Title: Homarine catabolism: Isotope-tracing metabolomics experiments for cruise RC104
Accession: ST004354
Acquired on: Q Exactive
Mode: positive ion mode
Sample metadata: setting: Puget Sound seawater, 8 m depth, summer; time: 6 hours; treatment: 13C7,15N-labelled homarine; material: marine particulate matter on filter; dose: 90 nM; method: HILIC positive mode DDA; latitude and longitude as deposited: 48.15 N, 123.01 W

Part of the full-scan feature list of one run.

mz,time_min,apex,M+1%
262.165,5.75,1.1e4,-
239.096,5.75,9.0e3,-
400.244,5.75,8.5e3,-
240.170,5.75,7.9e3,-
252.144,5.75,7.7e3,-
289.175,5.75,7.0e3,-
238.180,5.75,6.5e3,-
217.158,5.78,7.1e3,-
134.096,5.80,1.5e4,-
313.143,5.80,8.8e3,-
148.133,5.82,1.6e4,-
381.194,5.82,8.9e3,-
296.045,5.82,8.5e3,-
98.080,5.82,6.4e3,-
199.111,5.85,3.9e4,-
409.226,5.85,1.7e4,-
130.967,5.85,8.8e3,-
105.066,5.85,7.7e3,-
335.028,5.85,7.5e3,-
427.389,5.85,6.2e3,-
83.047,5.85,6.1e3,-
493.327,5.87,8.3e3,-
245.149,5.87,7.5e3,-
385.361,5.87,6.9e3,-
517.104,5.87,6.1e3,-
520.355,5.89,4.3e4,-
195.123,5.89,1.7e4,-
186.185,5.89,9.6e3,-
189.123,5.89,6.7e3,-
230.059,5.91,8.0e3,-
101.079,5.91,7.6e3,-
259.165,5.94,3.0e4,-
404.032,5.94,1.7e4,-
278.211,5.94,8.9e3,-
155.118,5.94,8.5e3,-
168.069,5.94,6.1e3,-
227.154,5.96,1.1e4,-
140.021,5.96,7.0e3,-
245.095,5.96,6.7e3,-
84.058,5.99,4.3e4,-
301.986,5.99,2.3e4,-
156.113,5.99,1.9e4,-
153.051,5.99,8.1e3,-
272.258,5.99,7.1e3,-
231.994,5.99,6.8e3,-
213.138,5.99,6.1e3,-
343.295,6.01,3.6e4,-
172.169,6.01,3.1e4,-
216.020,6.01,2.4e4,-
73.077,6.01,1.6e4,-
185.100,6.01,1.5e4,-
428.275,6.01,1.5e4,-
371.326,6.01,1.4e4,-
229.199,6.01,1.2e4,-
213.094,6.01,8.0e3,-
358.201,6.01,7.5e3,-
399.394,6.01,7.3e3,-
294.206,6.01,7.2e3,-
304.248,6.01,6.7e3,-
277.922,6.04,3.0e4,-
146.532,6.04,1.9e4,-
188.095,6.04,1.5e4,-
312.229,6.04,1.4e4,-
124.095,6.04,1.0e4,-
96.064,6.04,9.7e3,-
316.971,6.04,9.5e3,-
420.331,6.04,8.9e3,-
138.969,6.04,8.3e3,-
83.257,6.04,7.9e3,-
202.216,6.04,6.7e3,-
123.093,6.04,6.2e3,-
324.073,6.05,2.0e4,-
290.269,6.05,1.9e4,-
192.175,6.05,1.6e4,-
180.102,6.05,9.8e3,-
213.146,6.05,9.1e3,-
475.297,6.05,8.9e3,-
187.144,6.05,8.8e3,-
450.184,6.05,8.5e3,-
229.191,6.05,7.7e3,-
141.955,6.05,7.2e3,-
109.084,6.05,6.8e3,-
217.158,6.05,6.8e3,-
189.104,6.08,3.0e4,-
146.042,6.08,2.0e4,-
208.918,6.08,1.9e4,-
313.175,6.08,1.4e4,-
94.053,6.08,1.3e4,-
275.175,6.08,8.9e3,-
225.196,6.08,7.6e3,-
420.005,6.08,6.5e3,-
84.058,6.10,5.0e4,-
293.895,6.10,1.6e4,-
184.094,6.10,1.1e4,-
377.243,6.10,1.0e4,-
99.076,6.10,8.0e3,-
189.098,6.13,5.8e4,-
134.117,6.13,5.2e4,-
100.079,6.13,3.5e4,-
146.107,6.13,2.2e4,-
